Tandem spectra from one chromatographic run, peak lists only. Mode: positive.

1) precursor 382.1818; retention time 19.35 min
Mass	Int.
123.114	5
124.109	5
136.047	2
138.048	50
145.050	2
173.147	3
175.149	2
216.055	5
220.126	12
252.107	3
286.160	19
321.102	7
321.120	5
323.125	3
336.104	2
336.200	5
382.176	100

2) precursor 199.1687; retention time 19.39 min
Mass	Int.
69.070	18
111.041	22
111.119	100
157.057	10
157.976	13
157.989	4
181.155	7
199.167	56

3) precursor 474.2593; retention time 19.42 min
Mass	Int.
60.058	100
216.119	8
265.123	9
340.090	10
414.264	18

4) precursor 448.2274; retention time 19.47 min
Mass	Int.
129.062	12
133.063	93
135.085	6
150.069	4
151.072	11
279.113	7
279.125	24
289.191	6
297.134	100
326.997	10
327.989	13
343.023	23
344.010	36
344.023	26
402.172	18
412.202	14
430.308	15
430.346	15
431.211	11
432.074	7
432.137	11
448.224	22

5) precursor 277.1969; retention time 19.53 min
Mass	Int.
75.029	7
117.072	23
217.137	100
219.151	45

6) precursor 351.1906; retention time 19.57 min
Mass	Int.
133.101	4
137.091	27
142.120	2
161.131	10
163.068	2
177.123	6
193.159	4
195.131	8
195.141	2
219.132	17
237.146	3
277.102	8
293.211	8
303.224	44
305.085	20
315.198	3
333.169	9
333.188	28
333.220	9
351.185	100

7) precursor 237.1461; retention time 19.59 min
Mass	Int.
217.140	83
219.156	100
237.144	38

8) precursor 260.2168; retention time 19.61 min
Mass	Int.
91.055	4
217.140	100
219.154	80

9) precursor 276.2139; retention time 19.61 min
Mass	Int.
81.072	13
129.135	41
146.103	12
149.124	18
159.951	6
163.108	6
175.145	58
187.998	27
188.988	100
189.017	13
202.095	69
217.100	64
218.023	21
230.197	37
231.173	44
231.209	29
241.192	30
258.147	39
258.198	39
258.236	43
259.200	95
259.209	16

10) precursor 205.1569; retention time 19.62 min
Mass	Int.
98.978	3
105.030	7
107.090	9
114.976	5
121.099	5
131.076	14
133.101	7
145.102	23
149.021	57
149.098	4
149.134	9
158.972	13
159.979	13
161.132	21
186.992	6
187.151	75
205.156	100

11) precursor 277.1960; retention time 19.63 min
Mass	Int.
91.053	5
93.040	5
117.073	14
217.140	100
219.155	44
277.192	22

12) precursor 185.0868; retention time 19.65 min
Mass	Int.
98.959	4
99.968	13
106.037	11
114.956	16
115.964	7
127.025	7
139.984	8
140.995	5
143.958	86
149.128	6
161.966	4
167.139	5
167.149	6
185.085	100

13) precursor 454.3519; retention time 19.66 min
Mass	Int.
211.090	3
244.260	1
270.277	17
288.290	9
296.182	1
454.348	100

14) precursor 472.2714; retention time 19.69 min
Mass	Int.
120.057	28
146.070	4
202.136	24
472.273	100

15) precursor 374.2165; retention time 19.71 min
Mass	Int.
87.045	9
124.112	7
160.094	28
242.176	4
256.158	17
267.998	12
268.992	14
269.009	5
269.984	9
269.998	23
270.019	7
288.169	5
288.177	7
297.072	5
356.068	4
356.252	7
358.065	94
374.219	100

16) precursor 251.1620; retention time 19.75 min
Mass	Int.
57.068	2
75.027	1
121.026	3
131.078	3
139.039	8
149.020	3
195.104	27
217.114	2
217.135	2
217.157	2
223.153	2
233.136	17
233.191	2
251.160	100

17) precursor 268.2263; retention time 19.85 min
Mass	Int.
136.058	32
154.967	5
192.176	8
195.095	19
205.089	16
215.176	12
219.134	12
220.141	100
221.154	4
222.074	32
222.160	64
222.192	4
227.048	8
232.147	19
232.210	12
240.240	8
248.180	17
248.204	9
250.128	30
250.147	4
250.192	13
251.191	9

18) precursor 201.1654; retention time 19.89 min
Mass	Int.
73.048	8
81.071	5
111.046	4
129.053	8
155.123	100
159.116	5
159.971	7
173.134	8
182.962	5
201.165	91

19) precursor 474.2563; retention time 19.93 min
Mass	Int.
60.057	100
133.062	25

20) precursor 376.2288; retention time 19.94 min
Mass	Int.
113.060	100
202.113	7
270.010	11
293.215	11
323.046	14
376.232	39

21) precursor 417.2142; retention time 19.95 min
Mass	Int.
119.086	100
120.089	62
121.091	15
135.080	11
136.085	8
417.212	13

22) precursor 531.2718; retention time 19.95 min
Mass	Int.
119.085	100
133.065	19
199.112	4
243.106	9
263.122	20
307.123	11
531.279	12

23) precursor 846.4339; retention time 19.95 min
Mass	Int.
119.085	57
135.080	20
281.137	21
295.114	5
415.207	100

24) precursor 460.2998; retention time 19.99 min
Mass	Int.
119.086	100
135.080	31
147.064	4
281.136	24
415.210	93

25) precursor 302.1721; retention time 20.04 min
Mass	Int.
83.052	6
123.118	22
125.099	8
162.035	5
197.092	16
200.066	8
225.090	100
258.084	8
261.079	15
261.095	15
284.205	6

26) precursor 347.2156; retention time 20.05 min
Mass	Int.
113.061	21
151.100	24
155.106	30
183.111	59
189.123	100
189.141	13
213.052	35
213.060	39
223.132	14
225.083	47
225.099	69
229.095	70
239.102	15
255.222	46
259.136	16
279.097	40
280.085	24
283.106	24
301.140	76
301.153	25
329.202	44
329.254	79

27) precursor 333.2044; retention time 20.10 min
Mass	Int.
189.132	4
241.201	3
243.187	3
251.185	4
259.112	5
259.124	7
269.185	15
275.207	5
277.099	4
287.203	47
305.208	7
315.171	3
315.196	14
333.201	100

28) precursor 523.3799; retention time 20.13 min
Mass	Int.
57.036	49
59.052	13
99.080	24
101.096	6
115.075	12
117.092	12
157.121	100
175.133	5
215.169	17
261.083	20
267.174	6
283.040	6
285.148	14

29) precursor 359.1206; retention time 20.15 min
Mass	Int.
121.026	3
159.020	6
163.073	11
177.101	5
179.071	15
197.058	6
202.108	3
215.089	3
229.211	12
229.224	5
271.002	3
271.258	41
301.142	8
301.194	5
313.032	6
323.015	30
323.118	3
341.165	12
341.210	3
341.223	3
342.996	3
359.122	100

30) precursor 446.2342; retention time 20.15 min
Mass	Int.
100.074	6
123.116	3
124.110	11
147.070	4
159.066	18
192.078	3
232.116	60
256.150	21
258.136	3
288.174	28
314.205	3
325.999	3
341.016	10
342.014	40
430.078	6
446.235	100

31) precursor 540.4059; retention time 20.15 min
Mass	Int.
57.036	24
59.050	4
99.082	31
101.095	6
117.093	8
157.121	100
175.133	11
215.166	25
233.163	5
273.201	11
301.145	27
302.135	10
309.234	8
523.376	27
540.404	55

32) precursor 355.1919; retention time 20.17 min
Mass	Int.
73.049	16
212.144	21
250.969	9
254.860	7
266.999	100
267.030	6
267.159	6
273.121	5
281.041	9
295.022	12
295.897	6
297.056	11
299.070	5
299.168	5
301.210	7
309.089	8
319.218	8
320.254	6
337.075	5
337.171	13
337.223	27
337.265	13

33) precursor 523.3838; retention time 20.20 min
Mass	Int.
57.036	61
59.052	5
99.080	49
101.100	8
115.074	17
117.091	30
157.119	100
215.176	6
376.104	8

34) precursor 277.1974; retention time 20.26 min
Mass	Int.
91.053	8
117.072	25
135.060	4
135.109	5
175.104	6
217.139	100
219.156	51
221.156	4
231.177	7
259.213	10
277.194	21

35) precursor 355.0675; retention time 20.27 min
Mass	Int.
57.075	3
73.047	4
169.086	2
212.146	4
245.235	2
253.058	3
267.000	40
271.143	2
271.158	5
280.125	2
281.048	14
281.074	3
281.130	2
297.158	3
299.131	4
309.144	2
337.141	2
337.175	6
337.188	4
337.208	3
337.235	6
355.067	100

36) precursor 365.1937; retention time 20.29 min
Mass	Int.
57.076	1
129.054	21
135.077	2
137.091	6
149.135	3
151.146	2
163.077	3
167.145	3
177.125	5
184.129	1
193.164	3
195.138	10
219.142	6
237.149	4
273.221	2
283.169	1
293.138	9
319.187	2
319.227	4
347.130	4
347.263	2
365.193	100

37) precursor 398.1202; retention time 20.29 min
Mass	Int.
213.046	39
229.002	27
351.120	100

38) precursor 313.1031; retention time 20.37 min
Mass	Int.
139.111	51
241.194	4
249.219	6
259.203	8
277.215	100
295.226	80
313.103	5

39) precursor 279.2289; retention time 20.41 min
Mass	Int.
149.023	100
205.085	11
219.152	7
279.231	9

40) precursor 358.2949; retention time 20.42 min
Mass	Int.
125.096	6
143.095	14
230.021	9
276.054	19
295.218	10
317.117	15
317.144	79
340.185	100

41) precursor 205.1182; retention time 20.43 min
Mass	Int.
57.072	16
95.086	8
98.973	6
105.036	17
128.951	11
134.050	10
146.996	5
149.022	100
149.131	11
158.082	6
158.092	7
158.973	28
159.028	14
159.133	10
167.089	24
176.099	33
182.076	6
185.103	15
186.987	9
187.035	12
187.110	10
187.154	15

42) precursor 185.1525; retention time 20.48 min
Mass	Int.
83.087	6
98.959	5
99.969	10
114.956	17
115.964	7
121.101	5
139.990	8
140.991	9
143.958	100
149.130	21
167.105	4
167.140	25
185.154	24

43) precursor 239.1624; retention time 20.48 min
Mass	Int.
91.055	2
105.041	1
115.053	1
123.002	2
133.063	3
137.136	2
151.029	2
161.060	17
165.009	4
193.050	4
193.093	10
197.076	3
202.073	1
217.148	2
219.140	13
221.045	3
221.096	11
221.144	5
221.159	9
221.171	2
221.186	2
239.161	100

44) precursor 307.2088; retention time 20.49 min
Mass	Int.
217.139	90
219.047	4
219.156	96
231.162	4
245.167	21
247.187	23
265.195	46
291.175	5
307.208	100

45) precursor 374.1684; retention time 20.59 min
Mass	Int.
60.059	14
73.048	10
191.969	9
254.096	14
266.994	8
267.990	9
268.011	5
268.995	20
269.996	41
284.019	4
284.053	7
339.146	5
356.058	10
356.289	8
358.070	100

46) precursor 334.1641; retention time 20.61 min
Mass	Int.
105.034	28
139.117	27
145.067	28
149.057	45
150.063	12
151.065	20
173.057	100
186.051	11
186.061	12
193.022	10
202.114	13
204.062	77
224.066	16
246.141	11
257.147	17
257.168	11
257.223	11
271.207	29
288.148	15
316.217	13
317.220	79
334.169	97

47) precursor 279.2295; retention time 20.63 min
Mass	Int.
149.023	100
205.085	10
219.152	8

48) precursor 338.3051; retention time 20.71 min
Mass	Int.
111.119	1
141.128	4
181.182	3
198.185	6
209.119	1
209.871	1
237.111	15
239.152	2
243.894	2
281.044	1
281.058	2
285.216	2
293.174	14
303.195	1
303.224	4
303.255	1
320.160	1
320.246	4
321.138	1
321.267	1
321.315	5
338.305	100

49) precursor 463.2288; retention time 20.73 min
Mass	Int.
56.049	7
84.047	24
123.116	50
125.099	17
139.118	8
145.051	8
159.064	100
170.115	35
223.073	17
281.054	46
306.082	26
341.008	14
341.022	18
342.017	81
355.077	9
410.276	13
417.268	10
430.073	28
430.108	30
445.213	7
446.117	11
463.230	23

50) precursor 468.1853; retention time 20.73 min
Mass	Int.
299.073	77
421.182	90
423.163	4
468.182	100

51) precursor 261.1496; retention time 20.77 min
Mass	Int.
91.057	5
105.034	5
173.014	10
173.098	4
215.142	8
217.139	12
218.143	100
219.161	9
220.157	69
238.176	4

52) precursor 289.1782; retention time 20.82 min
Mass	Int.
201.088	100
259.127	13
289.175	19

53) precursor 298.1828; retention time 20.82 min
Mass	Int.
253.124	15
266.017	4
281.059	9
282.030	5
282.051	100

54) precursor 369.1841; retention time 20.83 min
Mass	Int.
83.049	4
257.058	10
308.049	4
313.119	100
324.329	5
351.165	5
351.247	5

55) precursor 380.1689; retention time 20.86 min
Mass	Int.
197.077	11
333.170	14
339.191	100
362.260	5

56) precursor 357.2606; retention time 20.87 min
Mass	Int.
115.037	3
177.127	1
177.158	1
253.201	1
257.242	1
268.991	4
269.011	2
269.118	2
299.159	2
301.144	1
311.202	1
324.984	1
339.082	3
339.162	4
339.189	1
339.215	1
339.266	1
339.279	2
340.988	1
341.022	5
341.043	1
357.260	100

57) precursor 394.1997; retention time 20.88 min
Mass	Int.
123.120	2
136.052	30
159.061	2
162.069	2
216.053	2
218.129	2
253.032	2
261.167	2
277.074	1
279.053	2
292.107	1
300.178	29
321.098	3
321.119	1
334.243	3
348.141	2
348.168	2
353.153	4
376.231	2
377.260	10
377.291	2
394.196	100

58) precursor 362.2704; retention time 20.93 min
Mass	Int.
145.084	9
232.091	80
250.088	24
271.205	62
344.241	56
362.267	100

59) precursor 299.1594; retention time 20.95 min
Mass	Int.
130.936	5
161.060	6
187.000	11
253.199	28
257.246	9
267.016	6
271.199	5
281.052	15
281.185	5
283.048	100
299.161	53

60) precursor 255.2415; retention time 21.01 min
Mass	Int.
85.102	1
130.157	3
130.164	13
255.239	100

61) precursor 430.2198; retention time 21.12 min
Mass	Int.
119.085	100
135.083	12
145.045	4
173.097	6
216.118	19
251.122	16
253.199	7
261.113	23
279.117	47
311.292	18
315.182	8
341.014	17
342.006	4
342.017	14
342.025	12
394.312	5
412.282	8
413.197	63
413.215	8
413.235	7

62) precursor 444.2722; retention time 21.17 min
Mass	Int.
119.084	100
120.090	5
135.081	63
180.090	6
214.130	24
265.144	49
268.042	5
352.139	8
370.106	8
386.200	6
399.215	74
426.291	6
427.124	6
427.181	7
444.266	45

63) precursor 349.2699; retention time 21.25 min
Mass	Int.
71.089	1
147.079	7
153.159	1
155.117	1
173.008	1
211.128	1
237.069	1
243.142	1
247.204	1
257.195	1
263.151	2
272.158	2
290.286	2
291.096	1
291.229	14
291.258	1
303.141	2
303.181	2
331.045	5
331.263	3
349.268	100

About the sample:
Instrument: TripleTOF 5600
Study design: Aspergillus sydowii was grown at optimal (1 M) and saturated (5.13 M) NaCl to study the metabolome under hypersaline stress. Culture supernatants were compared with their matching salt media controls without the fungus.
Sample: method: TripleTOF 5600+ positive, Phenyl-Hexyl nanoLC; run type: pooled QC
Study: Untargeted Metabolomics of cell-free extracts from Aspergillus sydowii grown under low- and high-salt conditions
